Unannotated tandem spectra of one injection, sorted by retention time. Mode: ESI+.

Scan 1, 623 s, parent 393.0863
[57.000[9%] 83.017[20%] 99.002[3%] 123.055[3%] 140.903[3%] 142.003[2%] 143.134[2%] 148.909[3%] 149.974[4%] 150.947[6%] 158.971[3%] 162.931[4%] 175.064[3%] 192.975[2%] 202.028[4%] 227.223[2%] 238.871[3%] 261.115[2%] 281.268[3%] 336.988[100%] 347.064[4%] 376.185[3%]]

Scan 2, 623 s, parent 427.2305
[57.026[8%] 71.088[13%] 81.056[5%] 97.113[3%] 121.104[12%] 123.107[3%] 139.120[27%] 149.067[3%] 157.111[2%] 167.033[2%] 185.145[25%] 202.204[3%] 203.122[100%] 216.105[2%]]

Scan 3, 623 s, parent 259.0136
[54.898[46%] 57.003[47%] 81.063[40%] 99.077[52%] 101.052[63%] 123.090[67%] 129.052[47%] 134.971[33%] 147.017[57%] 156.962[65%] 158.907[100%] 161.038[49%] 171.095[33%] 175.114[33%] 185.039[38%] 198.875[37%] 199.179[36%] 203.153[37%] 212.908[37%] 215.098[76%] 231.005[54%] 241.065[84%]]

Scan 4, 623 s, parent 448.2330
[56.975[4%] 83.006[4%] 119.108[5%] 133.158[3%] 135.041[3%] 337.072[73%] 393.133[100%]]

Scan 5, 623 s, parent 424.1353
[54.903[7%] 81.070[10%] 84.050[5%] 99.084[100%] 102.088[9%] 114.911[6%] 123.087[29%] 142.994[24%] 144.973[12%] 158.959[6%] 166.147[8%] 184.034[12%] 193.789[5%] 202.138[55%] 215.983[15%] 250.316[5%] 315.675[5%] 322.683[6%] 324.140[10%] 345.942[5%] 370.789[6%] 385.418[6%]]

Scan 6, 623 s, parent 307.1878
[80.982[9%] 83.999[8%] 84.990[6%] 99.025[100%] 111.123[7%] 122.984[10%] 125.063[12%] 137.048[6%] 143.132[12%] 145.069[13%] 164.138[12%] 165.027[23%] 166.135[6%] 200.082[9%] 202.038[7%] 227.199[6%] 228.229[9%] 250.081[5%] 260.022[8%] 288.034[11%] 288.351[8%] 289.034[6%]]

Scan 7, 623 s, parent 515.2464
[102.016[34%] 120.977[25%] 123.097[100%] 137.024[66%] 139.087[26%] 181.047[36%] 195.053[44%] 197.162[34%] 222.860[23%] 225.057[21%] 236.988[35%] 253.111[25%] 255.059[40%] 260.013[23%] 285.125[32%] 293.191[30%] 314.233[27%] 429.067[25%] 441.181[33%] 451.214[20%] 495.106[25%] 497.052[52%]]

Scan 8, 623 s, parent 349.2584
[56.955[11%] 80.946[13%] 84.096[10%] 85.048[9%] 99.049[25%] 100.962[14%] 102.090[15%] 109.090[10%] 115.040[16%] 121.155[10%] 123.099[54%] 133.061[45%] 143.139[55%] 145.084[24%] 158.965[19%] 171.104[100%] 184.156[18%] 202.068[59%] 209.252[17%] 216.152[19%] 249.991[25%] 332.239[13%]]

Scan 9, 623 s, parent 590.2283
[123.023[18%] 142.045[100%] 143.098[17%] 169.160[10%] 181.012[9%] 197.099[7%] 225.162[13%] 227.069[14%] 228.056[6%] 236.959[11%] 238.978[9%] 246.019[6%] 401.173[6%] 403.271[9%] 419.221[6%] 443.524[7%] 448.325[11%] 449.279[6%] 484.137[6%] 487.110[6%] 556.250[6%] 573.242[13%]]

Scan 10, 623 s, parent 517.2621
[81.039[21%] 90.909[17%] 102.084[29%] 123.074[100%] 136.956[19%] 167.084[14%] 180.895[14%] 184.141[15%] 196.959[14%] 202.124[55%] 216.070[33%] 221.097[53%] 225.141[56%] 239.121[50%] 255.069[23%] 283.976[19%] 285.204[30%] 385.095[24%] 392.195[20%] 425.661[13%] 445.499[23%] 485.309[17%]]

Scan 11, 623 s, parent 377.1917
[55.032[34%] 57.058[44%] 80.987[25%] 85.116[20%] 85.931[29%] 96.982[43%] 98.978[37%] 102.057[25%] 115.057[28%] 121.033[20%] 123.073[100%] 125.118[20%] 128.974[25%] 138.961[19%] 143.057[24%] 184.081[52%] 202.123[52%] 229.103[19%] 234.819[23%] 235.188[25%] 318.162[21%] 360.293[27%]]

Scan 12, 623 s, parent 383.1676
[66.956[27%] 80.928[54%] 109.031[70%] 121.012[26%] 123.088[100%] 135.029[33%] 136.994[29%] 143.052[32%] 149.059[38%] 165.005[38%] 172.963[30%] 179.067[26%] 197.018[33%] 202.096[30%] 203.111[68%] 216.067[30%] 219.212[36%] 223.022[28%] 251.240[33%] 323.173[56%] 326.933[43%] 365.198[62%]]

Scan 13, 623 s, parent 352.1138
[81.086[18%] 84.014[17%] 101.018[18%] 102.104[40%] 103.051[13%] 123.129[69%] 124.075[17%] 143.145[25%] 144.866[10%] 173.042[23%] 185.006[11%] 202.066[54%] 202.943[19%] 212.086[100%] 217.763[10%] 252.048[13%] 253.234[10%] 285.027[14%] 296.116[13%] 303.269[13%] 334.226[9%] 334.709[10%]]

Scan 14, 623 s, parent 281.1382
[56.990[40%] 67.016[18%] 68.980[25%] 73.007[49%] 81.042[29%] 91.016[67%] 95.102[28%] 109.090[23%] 115.028[19%] 117.027[100%] 123.107[39%] 133.091[21%] 135.055[26%] 149.028[21%] 151.016[31%] 163.009[74%] 163.974[66%] 165.083[81%] 225.030[20%] 263.138[32%] 265.007[54%] 267.034[93%]]

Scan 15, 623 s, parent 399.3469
[56.996[66%] 57.961[26%] 70.965[45%] 81.066[27%] 88.065[35%] 101.080[51%] 110.951[79%] 124.124[33%] 128.985[99%] 142.983[32%] 184.157[28%] 199.121[100%] 200.108[45%] 202.101[79%] 213.104[35%] 249.072[42%] 258.950[67%] 347.264[29%] 352.001[27%] 365.059[29%] 365.381[33%] 382.465[29%]]

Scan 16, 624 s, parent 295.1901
[57.011[9%] 73.007[22%] 85.051[3%] 91.029[23%] 123.101[2%] 221.134[4%] 225.058[100%] 226.983[18%] 239.102[2%] 249.169[3%] 277.170[3%]]

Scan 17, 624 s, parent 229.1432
[55.002[8%] 55.977[2%] 56.925[2%] 67.006[3%] 69.006[10%] 70.007[2%] 73.056[3%] 80.977[3%] 83.060[5%] 88.045[3%] 96.042[4%] 97.099[2%] 100.087[100%] 101.040[2%] 108.067[9%] 109.027[4%] 111.023[2%] 114.061[13%] 115.042[6%] 142.066[2%] 151.014[3%] 159.026[2%]]

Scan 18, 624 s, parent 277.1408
[56.957[47%] 107.024[12%] 109.049[12%] 123.118[17%] 133.053[20%] 137.131[18%] 147.014[17%] 157.019[48%] 159.081[29%] 160.952[27%] 165.086[25%] 175.101[15%] 177.066[12%] 179.048[18%] 183.108[13%] 193.093[12%] 202.889[15%] 203.235[13%] 221.156[79%] 231.060[13%] 235.148[100%] 259.084[16%]]

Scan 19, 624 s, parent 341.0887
[54.971[13%] 73.089[33%] 81.057[8%] 82.913[3%] 90.995[52%] 93.020[3%] 95.069[3%] 99.054[100%] 121.034[2%] 123.011[6%] 133.132[9%] 140.079[3%] 165.206[6%] 177.082[71%] 189.074[2%] 193.128[3%] 208.962[7%] 267.010[2%] 295.096[3%] 323.082[5%] 324.980[14%] 341.088[43%]]

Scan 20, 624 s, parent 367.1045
[56.938[3%] 58.952[10%] 83.974[5%] 84.903[12%] 97.099[4%] 120.969[3%] 123.040[9%] 133.102[3%] 145.035[5%] 159.089[3%] 164.937[3%] 202.109[6%] 203.061[100%] 226.050[41%] 243.092[3%] 243.964[86%] 262.095[5%] 289.114[3%] 292.942[4%] 307.254[3%] 320.977[4%] 349.231[4%]]

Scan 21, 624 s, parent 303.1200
[56.969[34%] 57.951[32%] 81.101[53%] 99.046[99%] 100.086[37%] 102.093[75%] 105.035[31%] 109.085[32%] 121.130[31%] 123.062[100%] 123.991[24%] 131.108[24%] 143.075[25%] 145.118[29%] 184.052[29%] 202.218[69%] 203.139[31%] 215.187[25%] 243.030[29%] 245.219[27%] 257.151[57%] 285.102[48%]]

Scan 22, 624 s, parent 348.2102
[81.065[9%] 84.064[7%] 99.039[19%] 113.046[16%] 117.052[3%] 121.040[4%] 123.055[13%] 142.977[4%] 145.132[5%] 169.185[3%] 170.997[3%] 184.086[100%] 184.806[5%] 193.143[3%] 202.140[4%] 204.197[3%] 207.221[3%] 238.156[3%] 259.051[3%] 270.039[3%] 330.194[5%] 331.205[5%]]

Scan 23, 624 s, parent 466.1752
[123.111[18%] 133.148[8%] 180.974[12%] 202.162[12%] 245.003[9%] 301.186[7%] 336.814[9%] 337.966[9%] 355.144[17%] 362.380[11%] 365.121[7%] 385.171[9%] 393.044[43%] 394.014[100%] 394.418[43%] 407.220[10%] 411.031[36%] 411.433[8%] 414.259[14%] 431.223[10%] 449.169[7%] 450.316[15%]]

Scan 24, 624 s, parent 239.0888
[44.901[28%] 57.035[36%] 68.946[11%] 73.021[42%] 81.065[13%] 83.073[11%] 89.125[22%] 91.009[42%] 95.025[13%] 105.098[23%] 109.099[19%] 119.004[14%] 120.979[10%] 123.109[16%] 133.099[21%] 137.126[14%] 165.059[15%] 179.117[13%] 192.952[11%] 203.112[12%] 211.078[13%] 221.124[100%]]

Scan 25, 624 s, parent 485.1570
[84.036[23%] 102.074[62%] 121.050[9%] 123.161[38%] 133.050[8%] 177.059[8%] 183.892[11%] 184.218[100%] 202.124[63%] 284.160[27%] 285.126[22%] 295.045[8%] 302.109[13%] 324.252[11%] 341.144[9%] 345.309[7%] 385.166[22%] 432.111[8%] 439.109[17%] 467.200[24%] 468.068[37%] 468.380[10%]]

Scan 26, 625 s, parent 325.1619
[56.966[66%] 83.023[33%] 85.063[31%] 94.965[57%] 99.066[95%] 121.099[42%] 123.097[100%] 133.074[57%] 137.097[42%] 161.028[34%] 164.985[52%] 177.123[32%] 181.058[35%] 191.207[40%] 193.098[43%] 195.044[32%] 251.023[85%] 261.271[35%] 264.975[49%] 267.179[41%] 289.127[42%] 307.132[43%]]

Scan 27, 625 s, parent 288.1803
[57.009[45%] 70.988[22%] 74.005[79%] 80.969[41%] 85.014[100%] 99.048[23%] 112.019[23%] 112.948[35%] 121.009[25%] 122.957[24%] 134.986[28%] 152.952[25%] 156.908[28%] 161.994[25%] 168.923[25%] 201.926[24%] 202.961[46%] 225.092[22%] 226.191[25%] 246.110[19%] 253.120[48%] 271.156[37%]]

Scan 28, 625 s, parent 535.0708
[72.958[4%] 91.014[2%] 123.117[6%] 148.933[13%] 167.058[13%] 202.088[3%] 216.168[3%] 221.017[4%] 222.083[2%] 223.067[4%] 238.983[7%] 281.055[12%] 299.006[100%] 344.765[6%] 345.137[5%] 358.958[11%] 391.680[3%] 415.073[34%] 450.314[4%] 503.129[9%] 519.152[3%]]

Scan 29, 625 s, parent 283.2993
[54.956[11%] 88.096[39%] 142.068[100%]]

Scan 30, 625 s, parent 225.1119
[54.945[100%] 56.991[8%] 68.955[5%] 79.048[12%] 81.060[34%] 83.013[4%] 95.050[7%] 97.069[4%] 99.047[5%] 105.062[35%] 109.129[3%] 121.114[3%] 137.133[4%] 147.081[9%] 149.031[3%] 150.982[5%] 155.079[3%] 169.057[4%] 179.062[3%] 197.040[6%] 207.032[6%] 208.941[7%]]

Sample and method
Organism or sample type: Homo sapiens
Mass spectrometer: Orbitrap Eclipse
Method: MS/MS in quadrupole linear ion trap
Material: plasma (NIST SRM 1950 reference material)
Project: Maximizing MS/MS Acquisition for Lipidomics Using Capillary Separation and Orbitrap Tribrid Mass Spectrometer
